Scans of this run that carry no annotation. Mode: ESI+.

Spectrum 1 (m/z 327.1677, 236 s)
145.101; 22
147.066; 41
159.117; 32
173.133; 23
184.073; 22
201.127; 28
202.084; 510
203.087; 37
253.195; 77
309.222; 24
327.168; 999

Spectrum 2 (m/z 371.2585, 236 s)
81.070; 83
85.065; 74
93.070; 220
95.086; 335
105.070; 161
107.086; 198
109.101; 59
119.086; 190
121.101; 65
123.080; 55
131.086; 83
133.102; 66
135.117; 55
143.086; 63
145.102; 189
147.117; 207
157.102; 337
159.117; 345
169.102; 63
171.118; 88
173.133; 78
175.113; 85
183.118; 188
185.133; 187
197.133; 214
199.148; 69
211.149; 215
225.164; 80
247.170; 57
252.189; 59
253.196; 81
317.227; 87
335.238; 316
353.248; 999
354.253; 169
371.256; 837

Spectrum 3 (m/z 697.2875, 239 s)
134.097; 229
166.087; 167
180.102; 203
228.031; 290
305.186; 40
361.118; 133
375.098; 137
393.110; 200
405.110; 999
406.111; 74
665.326; 44

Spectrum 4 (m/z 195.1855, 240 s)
71.952; 112
72.938; 165
90.948; 49
113.964; 999
130.989; 46
131.974; 435
135.044; 114
195.186; 411

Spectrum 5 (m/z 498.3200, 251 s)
75.027; 999
92.053; 239
121.101; 40
133.101; 45
157.102; 50
174.095; 60
209.133; 241
211.149; 52
227.143; 48
253.159; 64
317.227; 157
335.236; 336
409.274; 163
426.282; 306
427.285; 142
444.295; 142
455.278; 130
457.257; 155

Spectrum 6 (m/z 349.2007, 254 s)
57.034; 39
81.070; 75
81.080; 49
93.070; 54
105.071; 61
107.086; 76
109.102; 63
119.086; 80
121.102; 87
131.086; 81
135.081; 54
147.118; 193
149.097; 57
151.076; 70
157.102; 66
159.117; 215
171.117; 280
173.133; 129
183.117; 70
199.148; 63
215.143; 60
225.164; 65
239.181; 92
249.165; 90
257.190; 819
267.174; 234
268.227; 81
285.185; 431
303.195; 328
303.229; 58
331.190; 440
331.227; 83
349.199; 999

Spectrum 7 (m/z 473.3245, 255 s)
50.005; 49
55.055; 54
58.943; 44
85.065; 57
91.055; 66
93.070; 104
95.085; 120
103.058; 61
105.070; 78
107.086; 71
109.101; 140
119.086; 74
121.101; 100
131.086; 75
133.101; 74
147.117; 67
149.096; 80
149.862; 66
159.117; 96
165.091; 73
175.897; 63
180.102; 122
235.237; 66
271.170; 113
289.179; 142
431.276; 109
473.323; 999

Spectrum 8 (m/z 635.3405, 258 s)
148.073; 294
202.084; 614
204.064; 132
206.079; 261
327.167; 190
331.163; 999

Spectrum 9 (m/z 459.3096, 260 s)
69.070; 125
71.050; 121
79.055; 79
81.070; 350
93.070; 155
95.086; 429
105.070; 144
107.086; 435
109.101; 458
111.081; 92
119.086; 339
121.101; 418
125.096; 94
133.102; 304
145.101; 341
147.117; 102
149.096; 79
151.076; 151
159.117; 109
165.102; 100
165.128; 96
169.050; 91
175.112; 111
180.103; 121
181.105; 107
199.147; 100
211.149; 99
259.170; 111
275.163; 82
277.180; 999
307.982; 76
353.249; 80
371.258; 90
405.282; 90
423.291; 132
441.302; 339

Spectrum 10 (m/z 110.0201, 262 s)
67.055; 84
77.999; 112
87.004; 999
88.004; 40
96.009; 96

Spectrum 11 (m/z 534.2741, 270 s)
84.960; 55
109.070; 51
344.225; 52
362.231; 244
411.221; 260
429.231; 442
430.238; 62
447.243; 999
448.247; 71
465.254; 580
493.248; 359
511.258; 938
512.260; 80
534.276; 56

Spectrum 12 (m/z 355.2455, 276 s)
159.117; 54
269.190; 68
337.178; 999
338.181; 136
355.248; 659

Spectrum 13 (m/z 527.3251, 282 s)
113.096; 58
150.092; 61
247.167; 58
285.719; 58
328.203; 67
342.219; 999
343.220; 92
361.187; 60
384.228; 276
388.223; 88
402.240; 285

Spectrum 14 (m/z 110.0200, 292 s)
67.055; 69
77.999; 115
87.004; 999
88.004; 42
96.009; 83

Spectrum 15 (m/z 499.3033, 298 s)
66.054; 29
76.996; 26
82.090; 35
95.940; 34
100.091; 28
150.175; 33
225.075; 32
248.726; 31
453.406; 39
481.295; 200
499.300; 999

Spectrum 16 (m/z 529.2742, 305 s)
119.965; 64
149.906; 61
191.105; 74
197.078; 299
309.726; 71
345.244; 76
355.189; 787
365.191; 66
409.183; 233
411.199; 999
412.203; 114
429.208; 752
430.214; 99
447.221; 402
465.230; 75
488.244; 129
493.332; 92
511.339; 273

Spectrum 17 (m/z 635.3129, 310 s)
164.047; 48
180.101; 67
224.060; 202
242.070; 56
331.137; 197
343.141; 108
349.144; 999
350.148; 98
367.154; 252
385.143; 84
456.219; 73
510.229; 119
635.315; 43

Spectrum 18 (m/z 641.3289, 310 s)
212.066; 404
224.066; 999
225.070; 59
315.168; 200
337.150; 637
338.152; 61
349.150; 119

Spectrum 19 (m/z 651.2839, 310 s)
180.102; 523
333.127; 139
347.106; 221
359.105; 205
365.117; 999
366.120; 99
377.117; 42
472.189; 123
651.282; 54

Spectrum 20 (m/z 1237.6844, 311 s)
148.073; 145
202.084; 656
212.066; 193
224.066; 923
225.070; 76
315.168; 999
316.173; 46
327.168; 171
337.150; 625
349.150; 49
619.348; 83
641.323; 82

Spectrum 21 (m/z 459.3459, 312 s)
53.082; 55
69.070; 109
81.070; 179
90.089; 73
93.070; 102
95.086; 157
97.102; 81
107.086; 325
109.102; 92
115.041; 84
119.085; 75
121.102; 153
123.117; 95
133.101; 104
135.044; 84
149.097; 171
149.134; 127
157.102; 98
159.118; 108
161.133; 147
197.132; 83
199.149; 90
219.905; 72
373.109; 95
441.335; 120
459.351; 999

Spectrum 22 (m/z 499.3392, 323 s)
70.908; 539
119.086; 634
159.117; 769
210.983; 700
215.210; 613
296.917; 612
300.357; 683
360.349; 838
414.272; 721
427.320; 844
428.325; 999

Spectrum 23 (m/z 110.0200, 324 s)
67.055; 45
77.999; 114
87.004; 999
88.004; 43
96.009; 89

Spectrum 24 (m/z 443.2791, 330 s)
81.070; 84
93.070; 84
95.086; 150
105.070; 81
109.102; 111
119.086; 79
121.065; 66
121.101; 119
123.117; 71
133.101; 81
135.117; 81
141.016; 61
145.102; 135
149.096; 519
157.101; 68
173.133; 101
198.171; 67
200.047; 64
425.269; 113
443.276; 999

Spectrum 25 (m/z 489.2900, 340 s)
53.060; 53
53.895; 50
55.944; 55
84.990; 60
93.070; 61
94.968; 69
139.168; 73
185.096; 67
187.112; 154
203.107; 999
352.137; 75

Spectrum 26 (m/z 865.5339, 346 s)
80.948; 999
437.264; 160
473.241; 390
474.246; 59

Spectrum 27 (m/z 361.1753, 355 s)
234.929; 25
287.684; 24
321.183; 453
343.165; 165
361.175; 999

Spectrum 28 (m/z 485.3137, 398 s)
64.007; 953
375.993; 999

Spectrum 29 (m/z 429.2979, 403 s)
91.913; 23
124.032; 16
149.096; 217
276.730; 16
429.298; 999

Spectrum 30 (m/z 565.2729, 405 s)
64.978; 191
158.964; 652
429.298; 999
430.302; 196

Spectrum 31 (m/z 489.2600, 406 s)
61.084; 46
80.948; 270
81.070; 54
82.945; 586
90.977; 245
100.947; 48
158.060; 48
221.133; 50
240.746; 46
258.782; 55
270.861; 53
421.269; 999
422.271; 112
489.258; 89

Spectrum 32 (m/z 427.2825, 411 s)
69.070; 78
71.086; 50
81.070; 97
85.029; 109
139.040; 48
149.096; 53
165.091; 63
178.803; 50
219.049; 56
233.887; 52
242.782; 51
266.202; 54
273.185; 92
324.327; 58
427.276; 999

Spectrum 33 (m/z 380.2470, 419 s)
80.948; 44
220.765; 42
267.176; 47
300.234; 46
321.209; 500
339.221; 999
340.226; 60
357.232; 536
363.052; 46

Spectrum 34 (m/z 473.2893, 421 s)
64.978; 232
187.112; 999
188.115; 56
200.953; 207
269.190; 68
315.197; 88

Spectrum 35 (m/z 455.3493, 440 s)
145.165; 157
157.002; 165
161.816; 163
200.021; 218
355.260; 999
442.929; 202

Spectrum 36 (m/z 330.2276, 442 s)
90.977; 136
153.004; 156
155.019; 178
171.014; 999
220.934; 72
223.118; 60
239.113; 351
307.212; 221

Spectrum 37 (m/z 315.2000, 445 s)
57.955; 45
91.913; 70
106.987; 57
113.119; 55
118.085; 55
139.949; 65
187.112; 999
199.112; 100
202.095; 57
269.190; 92
311.790; 59
315.196; 429

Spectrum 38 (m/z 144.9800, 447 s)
62.930; 195
103.956; 139
121.966; 999
144.982; 47

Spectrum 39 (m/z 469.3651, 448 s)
57.004; 65
91.912; 123
263.025; 86
392.432; 74
451.096; 76
469.364; 999

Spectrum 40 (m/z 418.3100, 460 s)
76.947; 50
91.914; 60
144.090; 50
149.097; 67
164.084; 287
165.091; 999
400.295; 91
418.310; 468

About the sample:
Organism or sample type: Rattus norvegicus
Acquired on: Q Exactive
Preparation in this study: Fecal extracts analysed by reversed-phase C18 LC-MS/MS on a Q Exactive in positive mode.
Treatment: prebiotic diet
Material: feces
Setting: normal light-dark cycle
Data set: ONR Primary - Rat - fecal
Tags: ONR, Stool, metabolomics, sleep, GNPS
Accession: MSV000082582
